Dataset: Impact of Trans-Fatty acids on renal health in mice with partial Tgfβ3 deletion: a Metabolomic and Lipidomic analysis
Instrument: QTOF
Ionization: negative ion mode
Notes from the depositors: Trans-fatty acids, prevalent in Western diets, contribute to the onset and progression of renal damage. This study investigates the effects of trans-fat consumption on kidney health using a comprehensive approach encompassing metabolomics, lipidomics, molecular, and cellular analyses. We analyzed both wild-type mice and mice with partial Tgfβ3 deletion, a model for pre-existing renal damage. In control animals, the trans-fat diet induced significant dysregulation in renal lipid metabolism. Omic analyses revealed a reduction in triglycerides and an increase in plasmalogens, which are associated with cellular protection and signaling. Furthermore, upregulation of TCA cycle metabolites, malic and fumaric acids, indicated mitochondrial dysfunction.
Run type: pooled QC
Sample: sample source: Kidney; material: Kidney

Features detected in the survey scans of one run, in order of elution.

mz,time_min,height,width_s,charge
379.157,1.78,2.6e3,7,-
529.305,1.79,2.6e3,6,1
248.081,1.81,2.8e3,52,2
573.332,1.81,1.4e3,6,-
184.014,1.81,1.1e3,9,-
197.028,1.83,2.4e3,16,-
442.167,1.84,9.2e2,11,-
178.958,1.86,9.2e2,75,-
184.003,1.88,1.2e3,35,-
281.249,1.89,1.7e3,8,-
164.929,1.89,1.5e3,134,-
225.005,1.91,1.1e3,37,-
459.275,1.94,1.1e3,8,-
619.289,1.98,1.8e3,8,1
361.167,1.98,1.5e3,6,-
378.158,1.98,1.1e3,5,-
180.915,2.01,1.4e3,12,-
296.991,2.03,9.4e2,177,-
262.922,2.03,9.0e2,22,-
291.200,2.04,1.6e3,9,-
235.925,2.06,1.4e3,72,-
386.237,2.08,1.6e3,6,-
531.273,2.09,2.5e3,9,1
410.237,2.09,1.8e3,6,1
180.918,2.09,1.3e3,40,-
328.184,2.09,1.2e3,9,-
393.172,2.11,3.2e3,8,1
355.987,2.13,1.3e3,203,-
410.163,2.13,9.8e2,7,-
221.969,2.16,9.6e2,11,-
538.315,2.19,2.9e3,16,-
299.260,2.19,2.0e3,10,-
304.236,2.19,1.5e3,7,-
244.974,2.19,1.1e3,10,-
120.939,2.19,1.1e3,94,-
279.233,2.21,2.0e3,21,-
184.002,2.23,9.6e2,10,-
590.336,2.24,2.0e3,7,-
295.991,2.24,9.5e2,12,-
539.319,2.24,9.1e2,24,-
362.237,2.28,2.4e3,7,-
669.201,2.29,1.1e3,10,1
327.233,2.31,3.5e3,9,1
624.203,2.31,1.8e3,6,1
622.252,2.31,1.4e3,8,-
614.249,2.31,9.2e2,7,-
229.873,2.33,9.4e2,20,-
660.255,2.33,9.3e2,7,-
294.190,2.34,2.3e3,16,-
590.249,2.34,1.4e3,8,1
196.038,2.34,1.2e3,9,-
620.234,2.34,1.1e3,8,-
631.225,2.34,9.2e2,7,-
600.203,2.36,2.7e3,7,1
645.202,2.36,2.3e3,7,1
598.252,2.36,2.2e3,6,1
307.195,2.36,1.4e3,8,-
520.386,2.36,1.4e3,7,-
599.196,2.36,1.2e3,11,-
636.256,2.36,1.2e3,9,-
630.237,2.36,1.1e3,6,-
552.310,2.38,3.4e3,11,1
353.209,2.38,2.5e3,22,-
283.264,2.38,1.4e3,10,-
571.288,2.38,1.2e3,12,-
664.298,2.38,9.1e2,13,-
680.318,2.39,1.3e3,12,1
305.216,2.39,1.0e3,10,-
680.377,2.41,1.8e3,16,1
694.393,2.41,1.0e3,22,1
632.319,2.43,2.0e3,11,1
709.253,2.43,9.2e2,23,1
656.319,2.44,1.9e3,11,1
616.300,2.44,1.3e3,13,-
340.985,2.44,1.2e3,137,-
640.298,2.44,1.2e3,10,-
262.913,2.44,9.1e2,12,-
184.950,2.46,1.8e3,286,-
683.386,2.46,1.6e3,12,1
592.299,2.46,1.1e3,7,-
733.253,2.46,8.9e2,13,1
712.405,2.48,1.7e3,10,1
148.901,2.49,1.3e3,166,-
469.284,2.51,3.3e3,8,1
557.288,2.51,1.8e3,9,-
146.957,2.51,1.3e3,16,-
513.311,2.54,1.7e3,8,1
726.419,2.54,9.8e2,20,-
568.326,2.56,2.5e3,9,1
557.334,2.56,9.6e2,8,-
407.188,2.58,2.0e3,8,-
388.253,2.58,1.7e3,11,-
720.409,2.59,1.5e3,22,-
624.352,2.61,3.5e3,9,1
596.356,2.61,1.0e3,12,-
520.266,2.63,3.7e3,9,1
552.202,2.63,1.4e3,7,-
597.201,2.63,1.3e3,8,-
550.315,2.63,9.1e2,6,-
550.252,2.64,9.2e2,8,-
